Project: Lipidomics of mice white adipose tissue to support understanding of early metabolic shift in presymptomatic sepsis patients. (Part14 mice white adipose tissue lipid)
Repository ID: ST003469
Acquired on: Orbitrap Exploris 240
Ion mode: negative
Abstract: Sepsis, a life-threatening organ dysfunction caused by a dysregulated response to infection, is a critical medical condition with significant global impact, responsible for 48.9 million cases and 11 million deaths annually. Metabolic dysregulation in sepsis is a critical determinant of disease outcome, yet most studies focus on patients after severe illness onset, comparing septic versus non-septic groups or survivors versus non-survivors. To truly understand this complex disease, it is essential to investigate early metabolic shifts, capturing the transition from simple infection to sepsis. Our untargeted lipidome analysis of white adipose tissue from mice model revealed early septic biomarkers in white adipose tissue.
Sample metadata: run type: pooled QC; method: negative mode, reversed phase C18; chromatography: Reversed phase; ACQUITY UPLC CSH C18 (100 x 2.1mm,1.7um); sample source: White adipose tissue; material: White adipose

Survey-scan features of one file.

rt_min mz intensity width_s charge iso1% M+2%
9.76 671.398 3.6e5 8 1 44 41
9.76 1257.997 3.5e5 10 1 101 81
9.78 743.139 2.0e6 12 1 69 59
9.78 789.144 6.8e5 11 1 73 60
9.78 966.203 5.6e5 24 - - -
9.78 1266.027 3.6e5 9 1 111 -
9.79 1013.089 1.8e6 9 1 97 92
9.79 1089.125 1.7e6 10 1 52 24
9.79 788.544 1.0e6 12 1 52 -
9.80 1042.123 1.1e6 21 - - -
9.80 858.526 3.4e5 11 - - -
9.81 1044.119 4.9e5 26 - - -
9.82 1050.150 7.7e5 12 1 101 90
9.82 1034.088 4.1e5 26 1 61 -
9.82 880.213 3.7e5 12 - - -
9.82 943.203 3.2e5 6 - - -
9.83 593.122 1.3e6 11 1 59 34
9.83 995.074 1.0e6 14 - - -
9.83 297.047 1.0e6 32 1 22 -
9.83 922.578 7.5e5 11 1 57 19
9.83 969.175 6.0e5 10 1 49 26
9.83 1031.093 4.1e5 24 - - -
9.83 879.126 3.5e5 14 1 60 29
9.83 844.562 3.2e5 9 1 51 36
9.84 445.084 4.5e5 23 1 38 -
9.85 1043.120 6.7e5 21 - - -
9.85 1032.091 6.5e5 26 1 73 -
9.85 898.578 4.7e5 15 1 52 -
9.85 984.549 4.5e5 12 1 74 24
9.86 1040.121 1.5e6 18 1 69 -
9.86 1030.092 5.0e5 24 - - -
9.86 1066.075 4.3e5 14 - - -
9.87 992.073 1.4e6 10 1 88 79
9.87 1037.120 1.1e6 11 1 95 86
9.88 963.119 1.7e6 10 1 87 78
9.88 1058.042 1.3e6 12 1 61 -
9.88 977.150 1.0e6 11 1 79 68
9.89 1068.072 4.4e5 12 - - -
9.91 986.044 1.2e6 10 1 60 75
9.93 1028.160 2.0e6 12 1 57 28
